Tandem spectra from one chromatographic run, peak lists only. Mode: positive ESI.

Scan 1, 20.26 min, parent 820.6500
m/z = 782.6149; 184.0667; 762.6013; 783.6080; 761.6084; 504.4384; 803.8179; 760.9760; 637.6374; 534.4696; 526.4710; 749.6757; 771.6954
height = 999; 825; 287; 229; 177; 36; 26; 26; 23; 22; 14; 14; 11

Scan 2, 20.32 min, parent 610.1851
m/z = 355.0710; 221.0851; 281.0522; 285.0107; 400.9857; 149.0453; 266.9999; 299.0625; 415.0382; 239.0958; 147.0661; 418.9967; 344.9775; 326.9666; 489.0571; 225.0434; 167.0557; 341.0191; 339.0399
height = 999; 321; 211; 210; 152; 144; 125; 123; 98; 85; 49; 43; 32; 28; 23; 19; 15; 11; 10

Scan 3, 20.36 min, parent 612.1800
m/z = 357.0685; 355.0707; 221.0848; 356.0715; 285.0105; 149.0452; 402.9839; 287.0076; 281.0518; 283.0494; 223.0814; 266.9992; 268.9964; 299.0621; 222.0858; 239.0957; 286.0101; 417.0358; 301.0595; 147.0661; 282.0522; 400.9844; 267.9998; 401.9853; 420.9937; 151.0418; 346.9734; 241.0917
height = 999; 645; 489; 398; 320; 316; 280; 274; 274; 197; 195; 187; 172; 169; 152; 133; 130; 128; 116; 116; 108; 79; 78; 74; 70; 60; 56; 53

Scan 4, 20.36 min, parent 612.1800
m/z = 357.0472; 355.0756; 356.0553; 595.1599; 579.1116; 373.1296; 221.0727; 280.9972; 283.0230; 371.0580; 372.0966; 222.0728; 223.1283; 282.1388; 491.1735; 267.0101; 357.8981; 578.1474
height = 999; 565; 384; 93; 89; 56; 48; 41; 38; 34; 24; 18; 15; 14; 13; 11; 11; 11

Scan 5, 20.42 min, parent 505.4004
m/z = 446.2751; 447.2881; 133.0858; 151.0961; 184.0702; 166.1552; 341.7227; 248.7629; 104.8789; 252.2612; 495.1692; 141.8534; 360.1587; 146.1579
height = 999; 967; 653; 588; 295; 271; 266; 250; 243; 239; 239; 225; 224; 207

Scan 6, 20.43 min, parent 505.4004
m/z = 496.8305; 447.3067; 487.3728; 497.5043; 446.2864; 488.3830; 445.1894; 364.3602; 476.5381; 330.9791; 152.1214; 320.3667; 411.4231; 282.9980; 319.3864; 424.9071; 311.1310; 429.4537; 151.1271; 373.0431; 461.3117; 421.2704; 449.3244; 473.5436; 240.2946; 389.3986; 413.4700; 133.1436
height = 999; 623; 611; 461; 410; 272; 245; 236; 108; 90; 77; 77; 73; 70; 66; 65; 60; 60; 51; 50; 49; 49; 49; 48; 45; 43; 42; 40

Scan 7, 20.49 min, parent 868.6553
m/z = 526.3281; 146.9822; 504.3469; 649.4980; 500.6864; 176.9388; 727.1479; 376.7111; 199.9304; 537.5254; 625.5241; 638.9537; 368.8577; 139.8404; 328.9655; 151.0995; 119.1344
height = 999; 919; 892; 510; 450; 389; 385; 367; 354; 347; 344; 322; 321; 319; 316; 307; 305

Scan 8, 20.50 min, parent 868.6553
m/z = 810.6711; 868.6580; 808.6900; 783.6448; 809.5979; 526.4113; 504.4489; 832.6807; 833.7589; 506.4709; 851.6688; 685.6447; 612.2018; 586.4411; 850.6249; 819.3335
height = 999; 388; 190; 124; 80; 65; 56; 37; 30; 27; 25; 22; 13; 11; 11; 11

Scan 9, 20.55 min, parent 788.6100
m/z = 184.0502; 185.0482; 186.0401; 771.6825; 729.6577; 770.7430
height = 999; 262; 90; 30; 19; 11

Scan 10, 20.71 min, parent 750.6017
m/z = 146.9822; 184.0739; 625.5187; 626.5214; 603.5363; 604.5393; 185.0774; 465.2398; 95.0856; 147.9855; 109.1014; 263.2373; 186.0779; 124.9999; 123.1168; 466.2408
height = 999; 502; 291; 286; 201; 180; 85; 32; 28; 23; 21; 19; 16; 15; 14; 12

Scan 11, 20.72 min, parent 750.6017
m/z = 625.5723; 626.5389; 496.3533; 718.6140; 184.0772; 603.5737; 364.2638; 604.5966; 732.5205; 392.2737; 478.3777; 387.4145; 185.0472
height = 999; 888; 828; 325; 61; 33; 31; 30; 22; 12; 12; 12; 10

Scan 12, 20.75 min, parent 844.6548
m/z = 786.6252; 502.4349; 785.5900; 808.6787; 506.4196; 809.6229; 659.5717; 184.1042; 661.5743; 784.7259; 682.8388; 788.4102; 826.7217; 824.8021; 812.9064; 825.7197; 798.8122; 815.5001; 559.9506; 763.4688; 592.6046; 474.3376; 746.7746; 787.5682
height = 999; 236; 177; 85; 78; 57; 45; 45; 42; 30; 28; 27; 27; 22; 20; 19; 19; 16; 14; 12; 12; 11; 10; 10

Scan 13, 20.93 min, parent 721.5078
m/z = 184.0648; 663.5406; 661.3938; 703.7320; 597.6191; 596.5110; 678.7040; 618.3403; 480.3337; 229.2783; 685.2457; 683.0829; 185.1782; 235.2647; 535.3712; 564.9518; 638.8701; 704.7533; 399.2403; 433.4989; 517.4835; 591.3710; 335.1329; 706.5989; 690.4791; 498.3781; 563.5326; 185.9773
height = 999; 600; 405; 345; 291; 278; 278; 206; 194; 157; 152; 141; 139; 138; 137; 130; 126; 124; 115; 110; 103; 102; 100; 97; 96; 95; 94; 87

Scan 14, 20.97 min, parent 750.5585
m/z = 184.0738; 185.0774; 186.0780; 125.0001; 607.3856
height = 999; 166; 49; 30; 11

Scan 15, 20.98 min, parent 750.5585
m/z = 184.0390; 185.0660; 625.5875; 626.6305; 663.4979; 186.1453; 496.4639; 390.3911; 732.4984; 707.7734; 483.5229; 718.6332; 607.2112; 740.9670; 706.4962; 715.3738; 733.4764; 175.0159; 510.4576; 283.2922; 303.0443
height = 999; 232; 169; 164; 142; 73; 55; 41; 38; 28; 24; 24; 19; 16; 14; 11; 11; 11; 11; 10; 10

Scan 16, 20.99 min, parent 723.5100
m/z = 664.5739; 663.5195; 705.5903; 599.5316; 706.6288; 607.3799; 608.5117; 704.9777; 327.3935; 184.2197; 665.5462; 185.2156; 291.3315; 255.1843; 649.3772; 625.6545; 617.3924; 707.3643; 615.3522; 577.7138; 461.3087; 397.3376; 426.6792; 687.8737; 603.4701; 379.1942; 309.2852; 467.3692
height = 999; 631; 353; 294; 270; 76; 32; 28; 28; 26; 24; 21; 20; 20; 20; 19; 16; 16; 16; 16; 15; 15; 15; 15; 14; 14; 14; 14

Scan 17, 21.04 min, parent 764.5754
m/z = 102.1278; 184.0739; 262.2538; 185.0771; 746.4224; 263.2567; 186.0780; 236.2385; 237.2419; 682.3055; 551.3059; 476.6739; 552.3135; 292.1906; 562.6323; 598.3800; 130.0367; 254.0880; 191.9114; 311.8512; 717.6060; 746.1710; 146.1360
height = 999; 211; 51; 49; 41; 34; 27; 27; 19; 19; 19; 16; 15; 15; 15; 15; 14; 13; 13; 13; 12; 12; 12

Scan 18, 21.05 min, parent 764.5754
m/z = 583.5179; 663.4631; 746.5604; 601.6910; 747.4096; 584.5767; 184.1573; 582.5455; 263.2430; 585.5741; 264.2906; 602.7183; 745.8224; 265.3234; 236.1686; 600.6345; 729.3358; 721.3281; 237.1727; 705.5742; 586.7626; 378.3163; 679.6274; 262.2986; 706.5552; 755.6122; 703.2864; 733.4465
height = 999; 490; 473; 367; 323; 297; 248; 232; 192; 180; 163; 162; 160; 141; 133; 131; 117; 114; 111; 106; 104; 95; 79; 79; 75; 75; 74; 73

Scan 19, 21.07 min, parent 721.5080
m/z = 184.0750; 721.5027; 185.1229; 186.1493; 679.2081; 497.4716; 661.4995; 277.1962; 535.1497; 283.3506; 479.5022; 663.5723; 554.6911; 481.2643; 647.5648; 638.2606; 703.6297; 495.3094; 635.7368; 423.2588; 484.2614; 587.5283; 480.4566; 594.4268; 513.4171; 457.4248; 645.4073; 673.5250
height = 999; 798; 507; 180; 89; 85; 85; 76; 74; 66; 56; 53; 52; 49; 49; 47; 45; 44; 40; 39; 39; 39; 37; 36; 34; 32; 32; 31

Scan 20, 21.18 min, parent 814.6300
m/z = 183.9985; 185.0134; 186.0058; 755.5173; 796.6031; 525.4778; 526.4841; 754.5257; 530.3640
height = 999; 233; 81; 40; 19; 15; 14; 12; 10

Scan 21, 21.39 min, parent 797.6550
m/z = 184.0694; 797.6588; 779.7280; 738.6203; 737.6513; 185.0677; 764.6296
height = 999; 454; 195; 93; 25; 13; 10

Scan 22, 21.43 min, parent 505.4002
m/z = 496.9142; 487.3745; 488.2903; 445.2401; 447.3256; 417.1351; 446.2824; 282.9832; 282.0275; 461.2571; 393.4799; 469.3517; 301.1046; 429.3358; 281.0229; 343.1513; 300.0823; 237.1847; 477.4445; 363.6733; 365.2924; 463.1004; 455.2887; 449.2976; 391.1604; 471.1751; 336.8722; 333.1810
height = 999; 362; 199; 112; 109; 99; 82; 79; 65; 62; 53; 42; 38; 37; 35; 34; 33; 32; 31; 30; 30; 29; 28; 27; 27; 27; 26; 26

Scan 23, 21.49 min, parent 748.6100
m/z = 184.0415; 185.0353; 186.0157
height = 999; 180; 26

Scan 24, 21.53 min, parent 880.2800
m/z = 237.0801; 238.0807; 239.0765; 311.0991; 163.0609; 223.0646; 313.0957; 207.0701; 312.1004; 281.0520; 225.0448; 355.0713
height = 999; 233; 213; 51; 45; 39; 21; 20; 19; 13; 11; 11

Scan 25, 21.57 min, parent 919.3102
m/z = 861.6295; 834.7193; 860.6676; 818.7273; 492.4612; 900.6252; 833.7234; 859.6168; 858.6832; 901.7564; 493.3976; 844.7562; 733.6085; 883.2111; 817.9166; 768.6167; 531.3469; 600.4177; 617.4084; 889.5179; 748.1921; 500.4744; 769.6721; 845.6889; 306.0544; 829.2473; 613.8138; 760.7928
height = 999; 971; 797; 704; 679; 320; 289; 256; 234; 198; 183; 171; 144; 141; 129; 105; 93; 81; 80; 77; 75; 67; 65; 58; 57; 55; 55; 54

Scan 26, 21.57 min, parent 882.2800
m/z = 237.0799; 239.0763; 238.0804; 240.0776; 163.0613; 311.0986; 241.0725; 313.0942; 223.0639; 312.0978; 207.0682; 225.0589; 208.0701; 357.0706; 165.0559; 343.0183; 314.1004; 207.0314; 281.0539; 607.6252; 209.0660; 149.0454; 181.0716; 669.6328
height = 999; 541; 445; 94; 54; 42; 37; 34; 28; 27; 26; 22; 17; 13; 12; 12; 12; 11; 11; 11; 11; 10; 10; 10

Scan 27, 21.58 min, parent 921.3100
m/z = 860.6469; 861.6578; 862.5952; 492.4418; 903.7960; 835.4509; 902.9178; 836.5993; 820.9145; 904.6989; 881.7567; 771.6490; 493.5063; 818.6466; 679.4503; 554.3651; 639.7394; 575.4380; 833.3549; 819.6543; 827.4239; 311.3146; 703.1759; 485.4507; 437.0369; 857.7064; 792.6708; 892.9310
height = 999; 994; 595; 552; 552; 385; 384; 382; 296; 291; 186; 163; 156; 138; 132; 128; 125; 113; 109; 105; 105; 104; 96; 94; 89; 84; 83; 79

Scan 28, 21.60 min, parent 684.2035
m/z = 341.0188; 355.0709; 359.0297; 221.0850; 429.0900; 149.0453; 225.0435; 281.0521; 285.0106; 400.9856; 239.0957; 299.0624; 266.9997; 207.0330; 147.0661; 475.0046; 223.0644; 418.9975; 295.1039; 415.0376; 324.9875; 167.0555; 489.0561; 342.9976; 209.0121; 344.9777; 326.9687
height = 999; 649; 620; 439; 365; 259; 242; 178; 160; 154; 118; 100; 92; 89; 88; 67; 57; 36; 33; 31; 29; 25; 23; 14; 13; 12; 11

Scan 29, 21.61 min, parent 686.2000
m/z = 431.0895; 429.0888; 430.1012; 355.0765; 357.1272; 342.9867; 356.0670; 341.0629; 669.3032; 342.1137; 447.0788; 668.3320; 281.0746; 221.0911; 361.0158; 446.1047; 358.9600; 373.1323; 653.2054; 295.1359
height = 999; 440; 357; 136; 118; 96; 68; 52; 51; 46; 33; 22; 20; 19; 15; 14; 13; 12; 10; 10

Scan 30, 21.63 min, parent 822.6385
m/z = 184.0492; 763.5731; 822.6454; 762.6453; 639.5570; 764.6076; 283.2239; 761.7366
height = 999; 227; 146; 45; 36; 19; 16; 11

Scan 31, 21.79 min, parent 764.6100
m/z = 184.0201; 185.0171; 186.0365; 640.6161; 526.4310; 745.9474
height = 999; 264; 79; 20; 10; 10

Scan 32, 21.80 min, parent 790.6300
m/z = 184.0580; 185.0293; 790.6193; 186.0067; 773.6315; 747.5478; 610.6027
height = 999; 243; 219; 91; 13; 12; 10

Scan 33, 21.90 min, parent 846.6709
m/z = 184.0735; 283.2635; 309.2791; 504.3454; 506.3612; 146.9817; 271.1325; 104.1072; 97.0863; 329.7506; 713.6035; 464.1436; 353.2438; 183.1278; 343.2599; 601.2189; 105.0857; 496.1837; 719.0615; 550.9366; 782.1755; 326.7827; 183.0724; 273.1014; 533.3683; 93.1264; 111.0833
height = 999; 517; 466; 440; 186; 173; 76; 73; 70; 69; 68; 66; 64; 62; 62; 62; 62; 62; 61; 60; 59; 59; 58; 58; 54; 52; 50

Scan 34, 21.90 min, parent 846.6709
m/z = 788.6112; 787.6237; 504.3868; 283.2967; 810.5518; 309.2786; 828.7267; 506.4327; 817.1987; 811.5192; 829.7443; 184.0868; 816.3696; 684.8387; 827.7467; 281.3341; 562.3193; 705.7449; 792.1567; 543.7552; 801.5660; 812.6416; 661.7932; 740.8250; 521.3438; 732.9935; 782.7351; 758.8460
height = 999; 329; 215; 132; 131; 101; 97; 79; 63; 55; 46; 44; 40; 31; 30; 28; 24; 24; 21; 18; 16; 15; 13; 12; 12; 12; 11; 11

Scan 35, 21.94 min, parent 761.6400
m/z = 184.0745; 185.0471; 742.8060; 743.7258; 186.0628
height = 999; 186; 144; 67; 36

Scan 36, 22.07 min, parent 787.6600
m/z = 184.0178; 769.7340; 185.0195; 186.1074
height = 999; 272; 272; 83

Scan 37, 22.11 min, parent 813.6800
m/z = 184.0453; 795.7361; 185.0645; 186.0403; 796.6911
height = 999; 302; 241; 101; 14

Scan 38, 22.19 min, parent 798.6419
m/z = 184.0341; 739.5480; 615.6248; 780.8659; 765.5656; 510.4489; 781.6679; 738.4341
height = 999; 178; 17; 17; 16; 15; 13; 10

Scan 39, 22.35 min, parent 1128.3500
m/z = 1110.8713; 1043.6591; 779.7511; 1110.0051; 1119.8989; 1068.6925; 793.7609; 1070.8400; 870.5600; 822.7575; 1034.9851; 503.0306; 1060.7644; 796.6298; 888.8514; 1010.8725; 697.5871; 1076.0864; 671.6272; 1091.7764; 858.7072; 783.6306; 910.0024; 1092.8596; 1111.8207; 957.5926; 1086.9911; 1081.1002
height = 999; 859; 772; 720; 579; 406; 404; 394; 382; 319; 297; 295; 294; 294; 282; 270; 246; 245; 240; 214; 213; 200; 198; 196; 195; 190; 182; 173

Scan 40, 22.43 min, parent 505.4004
m/z = 496.9490; 505.3975; 487.2770; 488.2328; 447.2876; 445.4698; 253.0485; 459.3051; 449.5012; 421.3505; 245.2517; 281.1356; 461.1507; 189.1833; 271.0641; 320.2075; 473.3257; 328.8820; 405.0466; 317.0981; 417.1719; 419.3880; 321.0937; 362.2981; 406.4209; 285.2256; 469.3073; 497.7960
height = 999; 718; 312; 135; 113; 87; 80; 77; 60; 49; 44; 44; 42; 40; 39; 37; 36; 34; 32; 32; 31; 31; 30; 30; 30; 30; 29; 29

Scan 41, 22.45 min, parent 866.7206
m/z = 790.6750; 808.6404; 628.6338; 646.6051; 184.0430; 610.6520; 809.6659; 806.7603
height = 999; 664; 125; 98; 46; 12; 11; 10

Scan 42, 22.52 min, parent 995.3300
m/z = 879.7875; 977.9108; 910.2402; 977.0922; 970.0433; 935.7222; 959.3036; 341.3746; 391.1738; 754.9804; 835.6952; 609.4520; 745.7685; 819.9095; 606.3657; 893.5176; 936.7282; 822.7342; 680.8969; 853.9311; 867.9389; 839.3883; 931.8643; 821.5952; 777.8691; 749.5906; 913.0145; 859.5092
height = 999; 854; 678; 648; 620; 509; 427; 406; 396; 387; 374; 358; 344; 335; 334; 330; 324; 316; 315; 310; 306; 295; 260; 255; 254; 241; 230; 227

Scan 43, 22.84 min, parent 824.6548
m/z = 184.0533; 764.6547; 765.6605; 198.0565; 763.6743; 538.4971; 806.8237; 807.7009; 641.6621
height = 999; 271; 268; 79; 25; 18; 12; 11; 11

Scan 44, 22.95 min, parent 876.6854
m/z = 184.0314; 818.7547; 859.8540; 590.5175; 309.3135; 312.3812; 817.6643; 693.7237; 859.0952; 816.7263; 692.6786; 857.9569; 815.7366; 841.7531
height = 999; 127; 57; 32; 28; 27; 27; 25; 25; 15; 14; 13; 13; 13

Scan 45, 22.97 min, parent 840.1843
m/z = 184.0739; 481.6576; 146.9823; 782.1320; 656.5591; 634.5858; 283.2641; 736.0881; 657.5693; 775.5478; 780.5530; 162.1435; 635.5903; 716.6025; 654.6085; 763.5079; 482.6608; 715.5988; 655.6333; 764.1180; 612.6080; 147.9854; 446.3328; 95.0853; 633.5825; 185.0778; 781.5710; 109.1015
height = 999; 890; 742; 351; 273; 203; 178; 128; 126; 116; 92; 92; 87; 63; 59; 59; 53; 52; 50; 46; 44; 42; 42; 36; 35; 31; 29; 27

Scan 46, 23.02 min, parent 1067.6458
m/z = 955.5204; 899.4577; 843.3961; 1011.5808; 787.3332; 731.2601; 287.7755; 276.8557; 352.4195; 671.8629; 355.2614; 263.2951; 211.8830; 462.7922; 313.8367; 928.6812; 156.9131; 997.1281; 928.5648; 326.7036; 534.8398
height = 999; 968; 786; 179; 143; 20; 15; 15; 15; 15; 14; 14; 14; 13; 13; 13; 12; 12; 12; 12; 12

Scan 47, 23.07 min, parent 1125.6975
m/z = 1067.7736; 1107.3954; 1109.0643; 1108.3824; 911.6158; 1011.6489; 1075.8574; 1089.8792; 1065.1392; 1074.9883; 820.7538; 869.0816; 429.4471; 631.6049; 1066.8618; 763.7582; 809.8022; 621.5576; 914.9344; 1081.9301; 613.6129; 1009.9185; 1038.6210; 1018.6255; 1040.8367; 750.5085; 1023.8590; 828.8074
height = 999; 206; 205; 191; 100; 73; 70; 69; 57; 55; 53; 53; 49; 48; 47; 46; 45; 45; 43; 42; 39; 39; 39; 37; 37; 37; 34; 31

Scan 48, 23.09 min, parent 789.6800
m/z = 184.0444; 185.0365; 771.6185; 186.0713; 733.3502
height = 999; 274; 258; 92; 44

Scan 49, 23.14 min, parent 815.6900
m/z = 184.0488; 797.7416; 185.0439; 186.1020; 796.7472
height = 999; 317; 288; 95; 36

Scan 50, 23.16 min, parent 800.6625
m/z = 198.0895; 184.0738; 139.0158; 185.0780; 295.0675; 124.9996; 296.0692; 690.2308; 253.1766
height = 999; 639; 53; 44; 16; 13; 12; 11; 11

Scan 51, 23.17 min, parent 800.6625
m/z = 198.0804; 782.7379; 184.0076; 548.4852; 770.9358; 638.6702; 547.5805; 620.6383; 741.2578; 783.7245; 185.0744; 743.1046; 740.1893; 564.4427; 767.6963; 637.6850; 295.0221; 446.6552; 768.9068; 566.4835; 744.6122; 565.5715; 296.0799; 712.7340; 680.6240; 708.7873; 639.3688; 764.7509
height = 999; 590; 583; 360; 289; 185; 117; 84; 84; 76; 68; 61; 50; 50; 49; 43; 41; 40; 40; 38; 38; 35; 29; 27; 27; 27; 26; 26

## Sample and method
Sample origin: Homo sapiens
Instrument: LTQ Velos ETD
Study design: Cerebrospinal fluid from patients with undiagnosed diseases, their relatives and a reference population of people with no known metabolic disease was analysed by lipidomics and metabolomics. Each patient is compared against the reference population to find outlying metabolites and lipids.
Method: LC-MS/MS lipidomics, positive mode
Material: cerebrospinal fluid
Clinical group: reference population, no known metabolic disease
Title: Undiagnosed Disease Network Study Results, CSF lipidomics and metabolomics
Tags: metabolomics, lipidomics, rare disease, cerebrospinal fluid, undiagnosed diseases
